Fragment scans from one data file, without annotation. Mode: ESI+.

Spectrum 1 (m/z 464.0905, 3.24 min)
"mass/charge","Abund"
"302.0737","100"
"301.0704","45"
"288.0580","12"
"287.0508","33"
"286.0469","16"

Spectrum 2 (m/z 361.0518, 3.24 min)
"mass/charge","Abund"
"361.0518","100"
"322.0453","45"
"263.1274","36"

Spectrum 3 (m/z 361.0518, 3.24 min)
"mass/charge","Abund"
"287.0546","75"
"283.0376","86"
"79.0218","100"

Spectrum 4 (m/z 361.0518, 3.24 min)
"mass/charge","Abund"
"287.0542","79"
"283.0371","59"
"237.0280","26"
"79.0217","100"

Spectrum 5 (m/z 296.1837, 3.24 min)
"mass/charge","Abund"
"296.1837","19"
"295.1805","100"

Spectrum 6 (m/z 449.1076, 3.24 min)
"mass/charge","Abund"
"449.1077","30"
"287.0547","100"

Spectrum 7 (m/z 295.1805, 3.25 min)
"mass/charge","Abund"
"295.1805","100"
"234.1437","1"

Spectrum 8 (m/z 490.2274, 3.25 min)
"mass/charge","Abund"
"490.2274","100"

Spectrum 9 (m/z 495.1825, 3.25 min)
"mass/charge","Abund"
"495.1819","100"

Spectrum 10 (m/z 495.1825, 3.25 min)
"mass/charge","Abund"
"495.1813","100"

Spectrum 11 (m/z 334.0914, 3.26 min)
"mass/charge","Abund"
"255.9622","51"
"195.9590","100"
"177.9488","51"
"151.9699","42"
"133.9590","77"
"92.0282","43"
"85.0285","53"
"79.0214","69"

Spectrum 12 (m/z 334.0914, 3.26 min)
"mass/charge","Abund"
"255.9623","73"
"195.9594","100"
"177.9490","58"
"133.9592","88"
"79.0215","37"

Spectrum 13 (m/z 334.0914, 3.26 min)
"mass/charge","Abund"
"255.9623","54"
"232.9284","33"
"195.9594","98"
"177.9487","39"
"133.9592","100"

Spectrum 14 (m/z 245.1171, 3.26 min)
"mass/charge","Abund"
"245.1171","100"
"238.0602","69"

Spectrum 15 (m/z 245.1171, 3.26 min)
"mass/charge","Abund"
"198.9946","20"
"185.0059","35"
"184.9781","13"
"180.9840","100"
"166.9954","16"
"162.9737","28"
"157.0108","15"
"102.9703","12"
"88.9528","15"
"84.9601","78"

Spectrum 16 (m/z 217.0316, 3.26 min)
"mass/charge","Abund"
"208.9803","6"
"204.0000","34"
"195.9486","9"
"191.9775","27"
"178.9457","5"
"177.0062","17"
"176.0086","100"
"167.0126","6"
"163.0991","7"
"162.9731","9"

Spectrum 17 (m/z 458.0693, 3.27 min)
"mass/charge","Abund"
"458.0693","32"
"385.1244","12"
"350.1292","18"
"349.1259","100"
"346.1174","18"
"345.1738","12"
"344.1706","64"
"262.0611","9"
"261.0631","68"
"222.0561","35"

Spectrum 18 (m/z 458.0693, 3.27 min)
"mass/charge","Abund"
"380.0553","52"
"311.9964","77"
"293.9851","57"
"278.0226","35"
"239.0006","38"
"236.0132","67"
"220.9898","19"
"209.9639","43"
"204.9620","22"
"191.9539","100"

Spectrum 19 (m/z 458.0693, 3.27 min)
"mass/charge","Abund"
"380.0546","65"
"311.9967","76"
"293.9857","62"
"278.0240","38"
"254.0237","27"
"239.0005","24"
"236.0127","59"
"209.9640","44"
"204.9620","20"
"191.9536","100"

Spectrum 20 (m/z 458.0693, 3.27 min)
"mass/charge","Abund"
"380.0542","39"
"311.9966","64"
"293.9858","55"
"278.0228","38"
"254.0233","19"
"239.0002","33"
"236.0124","48"
"209.9644","48"
"204.9616","19"
"191.9539","100"

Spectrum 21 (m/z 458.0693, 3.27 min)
"mass/charge","Abund"
"311.9962","97"
"191.9537","100"
"92.0286","78"

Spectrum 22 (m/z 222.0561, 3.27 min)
"mass/charge","Abund"
"222.0561","100"
"203.5623","8"
"165.0910","9"

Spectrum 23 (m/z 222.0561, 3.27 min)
"mass/charge","Abund"
"198.9542","39"
"180.9842","100"
"170.9617","44"
"162.9740","22"
"154.9671","30"
"152.9517","47"
"97.0288","15"
"84.9601","45"
"79.0217","56"
"62.0191","17"

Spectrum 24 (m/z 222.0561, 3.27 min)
"mass/charge","Abund"
"198.9556","28"
"180.9843","100"
"170.9616","40"
"162.9737","23"
"162.0913","65"
"154.9672","31"
"152.9519","54"
"134.0966","62"
"84.9602","61"
"79.0217","41"

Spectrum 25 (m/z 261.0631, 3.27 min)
"mass/charge","Abund"
"261.0631","100"
"253.0744","2"
"230.0424","5"
"224.0757","6"
"222.0561","51"
"165.0910","5"

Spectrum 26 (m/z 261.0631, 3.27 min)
"mass/charge","Abund"
"237.9600","39"
"222.0564","25"
"196.9567","100"
"193.9702","29"
"192.9621","36"
"178.9464","56"
"152.9669","19"
"150.9514","25"
"134.9566","23"
"79.0218","25"

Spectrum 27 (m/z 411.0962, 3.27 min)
"mass/charge","Abund"
"411.0962","8"
"385.1244","12"
"350.1292","18"
"349.1259","100"
"346.1174","18"
"345.1738","12"
"344.1706","64"
"262.0609","8"
"261.0631","68"
"222.0561","35"

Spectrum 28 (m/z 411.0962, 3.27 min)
"mass/charge","Abund"
"411.0965","78"
"237.0282","100"
"219.0178","80"
"98.9758","37"
"92.0270","38"

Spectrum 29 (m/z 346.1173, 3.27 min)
"mass/charge","Abund"
"346.1174","21"
"344.1706","76"
"338.0505","5"
"335.0121","5"
"262.0611","10"
"261.0630","100"
"230.0424","4"
"224.0757","5"

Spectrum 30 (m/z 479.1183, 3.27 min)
"mass/charge","Abund"
"479.1183","100"
